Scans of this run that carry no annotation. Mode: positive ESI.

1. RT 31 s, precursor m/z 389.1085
strong (>30%): 173.012 389.105
medium (5-30%): 140.068 155.001 174.016 191.023 192.025 230.060 255.054 271.048 272.051 273.065 329.084
weak (<5%): 56.965 143.987 163.075 215.090 258.098

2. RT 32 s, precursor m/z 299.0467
strong (>30%): 161.019 173.012
medium (5-30%): 137.024 155.002 167.070 191.021 241.038
weak (<5%): 85.029 89.060 162.022 163.039 166.072 191.037 201.009 239.089 259.084 281.099 281.137

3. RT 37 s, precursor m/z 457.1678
strong (>30%): 140.068 241.105
medium (5-30%): 185.042 211.095 213.112 239.088 240.093
weak (<5%): 235.831

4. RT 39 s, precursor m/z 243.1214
strong (>30%): 243.121
medium (5-30%): 84.960 85.065 95.049 95.086 97.065 99.044 109.065 123.080 125.096 137.060 139.076 149.096 165.091 167.107 203.023 207.102 225.111

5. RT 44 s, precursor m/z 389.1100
strong (>30%): 389.105
medium (5-30%): 140.068 215.059 329.084
weak (<5%): 53.979 54.040 74.097 102.126 143.001 163.076 175.034 216.060 231.055 233.069 327.088

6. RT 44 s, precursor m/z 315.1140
strong (>30%): 149.060
medium (5-30%): 105.034 150.063

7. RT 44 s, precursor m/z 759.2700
strong (>30%): 413.142
medium (5-30%): 369.116 414.146
weak (<5%): 185.916 211.108 251.089 302.974 321.115

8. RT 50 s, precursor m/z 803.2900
strong (>30%): 413.142
medium (5-30%): 251.089 414.145
weak (<5%): 582.304 786.127 800.559

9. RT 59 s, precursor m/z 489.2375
strong (>30%): 187.028 311.116 329.127
medium (5-30%): 199.064 205.038 217.075 312.119 330.130
weak (<5%): 140.069 169.017 188.031

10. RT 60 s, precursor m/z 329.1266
strong (>30%): 187.028 205.038 217.075 311.116 329.126
medium (5-30%): 56.965 125.096 143.038 161.049 169.017 188.032 199.064 205.080 206.042 312.119
weak (<5%): 107.085 143.106 167.033

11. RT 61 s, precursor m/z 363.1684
strong (>30%): 199.064 217.075 245.070
medium (5-30%): 57.070 149.024 167.070 181.050 218.079 227.059 246.074 263.080
weak (<5%): 85.028 125.096 199.093 200.064 230.104 235.085 270.974

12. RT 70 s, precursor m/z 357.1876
strong (>30%): 357.189
medium (5-30%): 90.977 127.952 181.084 199.094 215.060 224.819 243.054 269.098 325.858 339.176

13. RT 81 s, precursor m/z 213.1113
strong (>30%): 107.086 149.096 151.075 153.091 169.086 177.091 195.102 213.110
medium (5-30%): 93.070 109.065 121.101 123.080 131.086 133.101 135.080 167.034 170.090 196.105

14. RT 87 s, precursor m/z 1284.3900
strong (>30%): 139.039 291.086
medium (5-30%): 123.044 165.055 292.089 423.129
weak (<5%): 140.042 147.044 273.075 289.071

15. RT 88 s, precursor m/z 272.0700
strong (>30%): 139.039
medium (5-30%): 73.029 98.975 110.975 123.044 128.986 140.042 146.996 151.039 170.997 174.026 183.031 189.007 195.101 209.012 227.023 240.046 263.023

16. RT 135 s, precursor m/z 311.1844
strong (>30%): 71.049 93.070 95.049 95.086 99.044 107.086 109.065 123.080 125.060 125.096 127.075 151.075 153.091 165.091 209.117 275.164 293.174 311.182

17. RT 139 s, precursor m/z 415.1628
strong (>30%): 227.059 245.070 263.080
medium (5-30%): 89.060 246.073 415.163
weak (<5%): 87.044 99.044 133.086 209.048 228.062 264.083 268.085

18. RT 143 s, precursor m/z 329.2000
strong (>30%): 81.070 95.086 99.044 107.086 109.065 123.080 125.060 125.096 127.075 137.096 149.096 153.091 167.107 183.102 195.102 209.117 293.174 295.153

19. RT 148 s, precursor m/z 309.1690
strong (>30%): 71.049 81.070 85.065 93.070 95.086 99.044 107.086 109.065 121.101 123.080 125.096 127.075 135.080 139.075 163.112 291.158 291.195 309.167

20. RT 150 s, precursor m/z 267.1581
strong (>30%): 99.044 101.060 107.086 119.086 121.101 123.080 171.117 189.127 191.107 209.117 231.138 249.148 267.157
medium (5-30%): 81.070 93.070 109.065 145.101 245.047

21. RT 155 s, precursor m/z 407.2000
strong (>30%): 407.201
medium (5-30%): 59.050 81.070 95.049 97.065 99.044 107.086 109.065 111.081 123.080 125.096 143.070 213.112 217.107 231.122 251.126 373.185 389.192

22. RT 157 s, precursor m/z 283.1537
strong (>30%): 85.065 93.070 95.085 99.044 107.049 107.085 109.065 123.080 133.101 151.112 205.122 247.132 265.142 283.151
medium (5-30%): 71.049 81.070 125.096 137.096

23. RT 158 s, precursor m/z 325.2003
strong (>30%): 71.049 93.070 95.086 99.044 101.060 107.086 109.065 113.060 123.080 125.096 183.102 289.179 307.189 325.198
medium (5-30%): 81.070 95.049 135.080 165.091

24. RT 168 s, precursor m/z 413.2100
strong (>30%): 413.215
medium (5-30%): 71.049 93.070 95.049 95.086 99.044 107.086 109.065 123.080 125.096 127.075 127.112 135.080 143.107 149.096 153.091 155.107 209.117

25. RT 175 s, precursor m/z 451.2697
strong (>30%): 309.167 335.183 451.270
medium (5-30%): 95.083 99.042 107.083 123.078 125.094 143.104 165.088 227.128 235.094 251.125 291.156 310.171 336.186 377.194 393.225

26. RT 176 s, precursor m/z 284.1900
strong (>30%): 71.049 81.034 81.070 93.070 95.049 95.086 97.065 99.044 99.081 107.086 111.080 121.101 123.080 127.112 155.107 163.076 193.122 267.159

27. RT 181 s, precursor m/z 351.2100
strong (>30%): 351.215
medium (5-30%): 81.070 85.065 93.070 95.086 99.044 101.060 107.086 109.065 109.101 111.081 119.086 121.101 123.081 125.096 153.091 183.102 333.206

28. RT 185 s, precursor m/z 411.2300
strong (>30%): 59.050 71.049 81.070 85.065 93.070 95.086 99.044 107.086 109.065 109.101 121.101 123.080 125.096 127.075 127.112 143.107 149.096 165.091

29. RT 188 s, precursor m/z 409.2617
strong (>30%): 99.044 125.096 229.075 409.257
medium (5-30%): 81.070 85.065 93.070 95.086 107.086 109.065 109.101 123.080 127.112 149.096 267.090 285.101 335.219 369.196

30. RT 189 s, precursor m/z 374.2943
strong (>30%): 59.050 81.070 93.070 95.086 97.028 99.044 107.086 109.101 119.086 123.080 125.096 135.081 149.096 155.107 167.070 169.086 185.081 339.217

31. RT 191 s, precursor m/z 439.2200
strong (>30%): 81.070 83.086 93.070 95.086 99.044 107.086 109.065 109.101 111.080 121.101 123.080 125.096 133.101 149.096 153.091 163.112 213.112 227.128

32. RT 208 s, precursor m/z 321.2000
strong (>30%): 321.203
medium (5-30%): 81.070 85.065 93.070 95.086 99.080 105.070 107.085 109.065 109.101 123.080 125.096 133.101 151.112
weak (<5%): 95.049 121.101 147.117 303.194

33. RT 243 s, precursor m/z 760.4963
strong (>30%): 391.246
medium (5-30%): 97.101 125.096 189.112 227.128 293.211 392.249
weak (<5%): 83.086 89.060 107.086 109.101 171.102 193.122 245.138 275.200 393.252 399.238 415.233

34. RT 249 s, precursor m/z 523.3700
strong (>30%): 59.050 71.049 81.070 83.086 93.070 95.086 107.086 109.101 111.081 119.086 121.101 125.096 127.112 133.101 143.107 147.117 149.096 155.107

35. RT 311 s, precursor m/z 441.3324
strong (>30%): 423.325 424.329
medium (5-30%): 69.072 81.071 83.087 93.072 95.087 107.087 109.103 121.103 123.119 133.103 135.119 147.117 149.135 285.184 341.283 441.334

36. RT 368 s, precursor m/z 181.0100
strong (>30%): 116.972 139.988
medium (5-30%): 98.961 125.972 140.996 164.082
weak (<5%): 57.935 114.956 117.981 139.098 140.082 148.962

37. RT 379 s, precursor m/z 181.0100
strong (>30%): 116.972 139.988
medium (5-30%): 98.961 140.996 164.082
weak (<5%): 57.935 114.956 117.981 125.972 139.098 140.082 141.066 148.962

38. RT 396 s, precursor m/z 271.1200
strong (>30%): 135.003 162.998 230.140 231.124
medium (5-30%): 64.978 90.977 124.087 148.087 184.889 230.089
weak (<5%): 53.067 59.061 89.060 94.936 133.983 149.070 173.905 214.096

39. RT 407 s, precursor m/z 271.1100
strong (>30%): 135.003 162.998 230.140 231.124
medium (5-30%): 90.977 148.087 149.071 184.888 225.110
weak (<5%): 64.978 87.977 124.087 133.983 140.023 178.027 213.112 230.090 243.162

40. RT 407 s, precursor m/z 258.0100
strong (>30%): 87.977 104.008
medium (5-30%): 80.948 90.977 105.004 147.014 190.020
weak (<5%): 120.987 148.009 155.964

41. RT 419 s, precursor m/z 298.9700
strong (>30%): 90.977 162.998
medium (5-30%): 87.977 89.060 104.008 164.001 184.889 190.020 230.986
weak (<5%): 133.086 135.003 147.014 185.889 283.175

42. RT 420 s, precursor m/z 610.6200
strong (>30%): 281.295 282.278 299.305 309.325 310.309 327.337 565.567
medium (5-30%): 91.057 170.030 283.283 311.314 355.070 566.569
weak (<5%): 59.050 64.978 73.047 239.095 328.341

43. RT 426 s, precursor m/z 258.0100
strong (>30%): 87.977 104.008
medium (5-30%): 80.948 90.977 105.004 147.014 148.010 190.020
weak (<5%): 120.987

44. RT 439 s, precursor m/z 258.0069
strong (>30%): 87.977 104.008
medium (5-30%): 80.948 90.977 105.004 147.014 148.009 190.020
weak (<5%): 120.987 155.965

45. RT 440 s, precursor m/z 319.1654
strong (>30%): 319.166
medium (5-30%): 82.945 184.889
weak (<5%): 50.943 68.904 80.948 87.977 89.023 90.977 90.986 182.894 252.874 291.803

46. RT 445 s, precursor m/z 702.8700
strong (>30%): 90.977 158.964 226.952
medium (5-30%): 362.927
weak (<5%): 59.050 87.044 133.085 294.939

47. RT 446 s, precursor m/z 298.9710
strong (>30%): 90.977 162.998
medium (5-30%): 87.977 89.060 104.008 133.086 184.889 190.020 230.986
weak (<5%): 87.044 135.003 147.014 164.001 283.174

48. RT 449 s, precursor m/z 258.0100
strong (>30%): 87.977 104.008
medium (5-30%): 80.948 90.977 105.004 147.014 148.009 190.020
weak (<5%): 120.987 155.964

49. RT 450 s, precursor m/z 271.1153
strong (>30%): 135.003 230.140 231.124 271.115
medium (5-30%): 90.977 124.087 148.087 149.071 162.998
weak (<5%): 64.978 133.982 184.889 225.110 228.752 254.142

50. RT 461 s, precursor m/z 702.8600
strong (>30%): 90.977 158.964 226.952
medium (5-30%): 362.926
weak (<5%): 227.955 294.937

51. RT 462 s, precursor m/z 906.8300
strong (>30%): 90.977 158.964 226.952
medium (5-30%): 362.927 430.914
weak (<5%): 227.955 294.938

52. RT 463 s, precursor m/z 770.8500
strong (>30%): 90.977 158.964 226.952
medium (5-30%): 362.926 430.914
weak (<5%): 227.955 294.940

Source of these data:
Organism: Homo sapiens
Instrument: Q Exactive
Study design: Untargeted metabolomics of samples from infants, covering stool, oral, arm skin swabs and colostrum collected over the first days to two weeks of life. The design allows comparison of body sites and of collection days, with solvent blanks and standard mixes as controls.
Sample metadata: time: day 3; method: C18 reverse phase, positive ESI, Q Exactive; extract: ethanol-water (9:1); material: arm skin swab
Accession: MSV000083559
